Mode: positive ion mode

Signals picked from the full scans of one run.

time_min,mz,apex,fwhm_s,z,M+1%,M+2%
7.04,184.074,2.0e4,5,-,-,-
7.04,531.308,1.5e4,3,2,58,-
7.04,329.267,8.4e3,3,1,21,-
7.04,500.800,6.8e3,4,-,-,-
7.05,445.795,1.4e4,3,2,53,-
7.05,303.194,6.3e3,4,2,48,-
7.05,491.792,5.9e3,4,2,42,-
7.05,468.440,5.4e3,3,-,-,-
7.05,274.171,5.3e3,3,2,48,-
7.05,627.468,2.2e4,3,-,-,-
7.05,526.178,2.0e4,3,-,-,-
7.05,646.276,2.0e4,5,1,44,19
7.05,273.674,1.1e4,2,-,-,-
7.05,541.292,9.8e3,3,2,56,-
7.05,794.987,5.6e3,3,2,80,-
7.06,294.186,1.2e4,4,2,44,-
7.06,535.856,9.9e3,3,-,-,-
7.06,592.346,9.9e3,5,1,41,21
7.06,805.020,9.5e3,3,2,86,-
7.06,291.650,6.8e3,4,-,-,-
7.06,808.019,5.2e3,3,1,66,-
7.06,290.665,3.1e4,5,-,-,-
7.06,546.776,2.7e4,3,-,-,-
7.06,530.377,1.4e4,3,-,-,-
7.06,552.331,1.2e4,3,2,49,-
7.06,283.179,7.6e3,4,-,-,-
7.06,396.383,7.1e3,3,1,30,-
7.06,283.661,5.8e3,4,2,39,-
7.07,323.639,1.2e4,4,2,30,-
7.07,554.333,7.9e3,3,2,66,-
7.07,546.899,5.8e3,2,-,-,-
7.07,315.651,5.2e3,4,2,41,-
7.07,631.328,2.4e4,4,1,24,-
7.07,625.310,1.3e4,4,-,-,-
7.07,626.302,7.6e3,4,1,24,-
7.07,614.336,6.9e3,4,1,35,-
7.07,735.421,6.1e3,2,-,-,-
7.07,332.627,6.0e3,4,-,-,-
7.07,600.402,5.1e3,3,1,30,-
7.08,478.329,8.1e3,8,1,23,-
7.10,225.911,7.8e3,9,-,-,-
7.10,214.917,6.9e3,8,-,-,-
7.10,125.083,7.8e3,3,-,-,-
7.11,494.317,5.5e3,3,-,-,-
7.11,217.104,5.2e3,12,-,-,-
7.11,273.650,1.5e4,4,2,30,-
7.11,441.299,1.0e4,2,1,26,-
7.11,503.243,1.0e4,4,-,-,-
7.11,234.040,6.0e3,3,-,-,-
7.12,525.231,5.4e3,5,-,-,-
7.13,367.320,2.3e4,4,1,22,-
7.13,508.568,1.7e4,3,-,-,-
7.13,445.794,1.6e4,3,2,41,-
7.13,424.770,7.5e3,4,-,-,-
7.13,427.304,5.1e3,11,-,-,-
7.13,490.329,2.2e4,4,1,24,-
7.13,469.271,1.7e4,6,1,28,-
7.14,437.779,2.0e4,3,2,53,-
7.14,176.122,9.2e3,4,-,-,-
7.14,513.145,8.6e3,4,-,-,-
7.14,491.330,5.1e3,4,-,-,-
7.14,255.232,2.2e4,4,1,16,-
7.14,340.253,1.8e4,3,2,57,-
7.14,204.625,1.3e4,4,2,27,-
7.14,367.213,1.3e4,3,-,-,-
7.14,221.120,1.1e4,4,-,-,-
7.14,385.252,1.0e4,2,2,49,-
7.14,481.198,8.0e3,3,1,26,-
7.14,357.228,5.0e3,2,2,59,-
7.15,397.243,2.3e4,4,1,30,23
7.15,550.624,2.1e4,3,-,-,-
7.15,430.210,1.8e4,4,1,20,-
7.15,334.205,1.7e4,4,-,-,-
7.15,512.372,1.5e4,3,2,66,-
7.15,475.280,1.0e4,6,1,21,-
7.15,497.171,8.6e3,4,-,-,-
7.15,295.176,8.3e3,4,-,-,-
7.15,294.670,2.3e4,5,1,9,-
7.15,458.800,2.2e4,3,2,48,-
7.15,293.179,1.4e4,3,-,-,-
7.15,535.393,1.0e4,4,2,64,-
7.15,131.002,7.5e3,4,-,-,-
7.15,135.117,6.8e3,4,-,-,-
7.15,706.522,6.2e3,3,1,39,-
7.15,669.414,5.4e3,11,-,-,-
7.15,563.896,5.0e3,3,2,66,-
7.16,193.117,1.2e4,2,-,-,-
7.16,234.044,5.5e3,5,-,-,-
7.16,488.357,2.2e4,6,-,-,-
7.16,125.086,7.4e3,5,-,-,-
7.17,143.959,6.2e3,33,-,-,-
7.17,507.268,2.1e4,3,-,-,-
7.17,405.262,1.5e4,18,-,-,-
7.17,339.288,1.0e4,8,-,-,-
7.17,605.549,5.6e3,12,-,-,-
7.18,225.914,6.0e3,3,-,-,-
7.19,234.040,5.2e3,3,-,-,-
7.19,416.772,2.1e4,2,2,43,-
7.19,669.419,6.7e3,8,1,40,-
7.19,347.193,6.2e3,3,-,-,-
